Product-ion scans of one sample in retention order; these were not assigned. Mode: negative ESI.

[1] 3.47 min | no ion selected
m/e: 934.400,903.600,877.100,866.100,855.800,845.400,841.600,828.800,810.400,800.000,793.700,787.400,769.200,752.400
Rel. Int.: 878,878,880,879,883,879,879,879,879,879,877,999,878,886

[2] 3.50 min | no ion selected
m/e: 943.600,933.900,908.500,891.900,864.900,850.500,819.500,809.200,802.900,799.600,794.800,774.300,771.700,768.500
Rel. Int.: 936,928,928,929,932,932,934,928,937,928,931,929,999,928

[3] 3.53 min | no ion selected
m/e: 948.600,938.300,927.900,887.400,880.400,877.000,856.300,841.200,839.000,830.900,829.300,793.600,762.600,752.200
Rel. Int.: 958,956,959,956,954,954,955,953,955,954,999,955,955,956

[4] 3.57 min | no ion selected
m/e: 929.200,898.100,877.300,871.100,869.400,867.800,867.000,798.600,794.700,788.300,786.700,768.400,767.600,757.300
Rel. Int.: 782,784,787,781,783,999,783,781,786,788,781,780,781,783

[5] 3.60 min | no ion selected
m/e: 861.800,838.800,833.300,831.000,824.500,822.900,812.600,810.300,793.400,773.400,772.700,771.100,756.600,750.400
Rel. Int.: 994,994,996,997,995,998,994,994,998,999,999,996,995,994

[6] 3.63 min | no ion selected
m/e: 941.600,933.600,891.500,889.900,881.100,877.100,866.800,850.900,846.900,839.800,825.700,802.700,784.400,755.800
Rel. Int.: 980,973,973,975,975,974,979,972,999,972,975,978,975,974

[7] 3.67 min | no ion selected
m/e: 924.100,911.500,909.000,903.400,893.100,853.200,835.700,828.500,811.900,777.100,773.300,770.600,769.100,754.000
Rel. Int.: 979,985,978,984,978,985,995,978,979,977,999,977,979,978

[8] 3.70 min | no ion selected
m/e: 945.200,937.300,914.200,879.100,875.300,864.900,836.200,815.500,806.700,796.400,794.100,790.100,786.000,755.000
Rel. Int.: 997,997,996,995,999,994,994,995,995,996,996,994,994,994

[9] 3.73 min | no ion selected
m/e: 919.200,904.900,901.000,890.700,873.900,867.600,859.700,849.400,836.600,820.600,768.900,764.200,756.300,753.800
Rel. Int.: 991,997,999,994,991,995,992,995,992,992,991,992,992,994

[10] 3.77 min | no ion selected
m/e: 945.100,937.200,872.600,858.200,854.200,852.900,847.900,785.900,781.000,775.600,771.700,761.400,755.600,752.600
Rel. Int.: 818,812,812,811,810,849,811,811,877,812,811,812,811,999

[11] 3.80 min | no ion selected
m/e: 946.000,935.700,921.300,904.700,864.900,842.700,837.400,826.100,822.000,817.600,811.700,807.700,766.500,754.600
Rel. Int.: 775,775,776,776,999,776,984,778,776,780,775,774,776,789

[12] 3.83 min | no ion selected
m/e: 947.100,944.900,931.200,930.500,920.200,909.300,878.800,868.500,862.200,847.800,838.200,798.600,769.200,753.200
Rel. Int.: 752,753,753,760,752,999,753,752,753,754,752,823,755,753

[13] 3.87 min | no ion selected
m/e: 904.500,894.200,890.200,866.400,828.400,815.600,811.600,810.100,797.400,787.100,779.000,769.400,759.900,755.900
Rel. Int.: 711,711,709,999,712,709,714,709,709,710,712,709,712,710

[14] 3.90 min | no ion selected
m/e: 949.400,915.900,910.300,909.600,904.900,856.500,854.600,851.700,833.500,823.200,820.700,802.600,781.800,779.400
Rel. Int.: 652,654,652,652,999,656,831,655,653,653,652,652,651,651

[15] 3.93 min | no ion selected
m/e: 944.200,942.000,931.600,914.800,904.400,879.700,873.400,815.400,812.100,805.100,801.000,797.000,776.500,770.700
Rel. Int.: 996,989,989,989,989,990,997,990,991,988,990,999,993,997

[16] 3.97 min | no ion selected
m/e: 940.500,930.200,920.600,919.800,874.600,861.800,853.700,841.200,816.400,795.800,775.100,764.700,754.400,750.400
Rel. Int.: 996,999,995,994,997,994,998,997,996,995,999,999,994,995

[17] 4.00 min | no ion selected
m/e: 928.200,883.600,873.300,867.600,856.600,825.600,820.100,817.700,807.200,805.600,800.900,794.600,774.600,758.600
Rel. Int.: 878,759,757,759,755,755,755,756,757,756,759,755,755,999

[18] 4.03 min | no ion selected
m/e: 934.100,915.800,911.700,899.700,857.600,856.100,847.300,833.100,817.000,816.300,806.700,764.600,760.800,754.300
Rel. Int.: 990,990,987,988,986,988,987,994,988,986,991,999,987,987

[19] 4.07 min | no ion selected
m/e: 931.100,925.500,910.600,887.500,873.100,852.400,842.800,831.700,815.200,807.000,790.400,769.700,759.400,753.500
Rel. Int.: 875,871,871,873,871,872,871,872,871,873,871,877,873,999

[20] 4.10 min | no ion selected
m/e: 940.200,926.000,919.600,915.700,864.000,847.200,836.900,801.900,795.500,778.900,774.800,768.600,764.500,758.200
Rel. Int.: 994,988,988,999,987,994,992,988,989,988,987,989,988,990

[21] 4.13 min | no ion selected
m/e: 945.300,897.700,883.300,879.300,873.000,869.000,863.300,852.300,831.600,821.300,806.900,796.600,771.100,759.200
Rel. Int.: 561,560,560,564,560,560,562,560,561,562,561,560,999,560

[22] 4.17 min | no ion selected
m/e: 940.800,929.800,921.800,898.700,878.100,874.300,866.000,843.000,822.500,795.400,770.800,764.400,760.500,754.000
Rel. Int.: 910,915,910,915,914,912,999,910,915,909,909,911,915,909

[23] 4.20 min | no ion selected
m/e: 946.000,908.400,903.800,893.500,883.200,879.400,852.200,841.800,821.900,821.200,796.700,794.900,779.800,765.500
Rel. Int.: 715,999,716,711,713,711,712,715,712,712,712,713,712,713

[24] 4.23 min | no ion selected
m/e: 946.200,935.900,920.000,909.700,899.400,898.600,853.300,843.100,836.600,835.100,827.000,785.600,784.900,764.300
Rel. Int.: 997,997,994,999,995,999,999,992,994,995,993,992,998,994

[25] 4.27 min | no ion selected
m/e: 934.700,918.100,914.100,893.400,868.600,848.200,835.400,827.300,806.700,779.700,773.400,765.600,763.100,757.500
Rel. Int.: 944,945,943,943,999,945,945,944,943,945,943,944,943,945

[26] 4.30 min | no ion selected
m/e: 946.300,898.500,867.600,863.700,857.200,853.400,839.900,811.800,805.400,798.500,788.800,772.900,762.600,753.800
Rel. Int.: 954,957,960,959,954,955,998,954,954,999,956,959,955,954

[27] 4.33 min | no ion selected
m/e: 949.000,924.200,920.200,909.800,870.900,860.800,842.200,823.100,798.500,784.400,776.200,775.400,758.200,750.600
Rel. Int.: 615,615,617,615,616,916,616,615,616,617,796,615,999,615

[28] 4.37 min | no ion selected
m/e: 906.100,894.200,879.800,862.000,861.400,844.700,828.100,825.300,813.900,811.500,801.200,798.900,795.500,756.400
Rel. Int.: 765,760,762,853,761,762,761,898,760,760,762,999,761,761

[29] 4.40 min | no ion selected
m/e: 920.900,915.700,912.000,901.700,896.000,884.900,853.800,843.500,837.800,833.200,780.500,767.300,764.900,750.500
Rel. Int.: 854,922,818,813,813,812,813,815,999,814,843,812,812,816

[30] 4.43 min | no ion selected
m/e: 948.000,944.000,931.300,921.000,865.300,854.900,849.300,796.900,793.000,786.600,782.700,777.000,776.300,765.900
Rel. Int.: 994,989,987,991,990,987,992,989,990,999,990,992,988,987

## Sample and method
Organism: Homo sapiens
Study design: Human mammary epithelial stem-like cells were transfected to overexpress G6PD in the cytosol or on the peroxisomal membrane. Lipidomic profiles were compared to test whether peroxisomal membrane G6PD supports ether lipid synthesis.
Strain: hMEC FL2
Method: P241-P369 scan
Material: mammary epithelial stem-like cells
Title: Glucose-6-phosphate-dehydrogenase on old peroxisomes maintains self-renewal of epithelial stem cells after asymmetric cell division
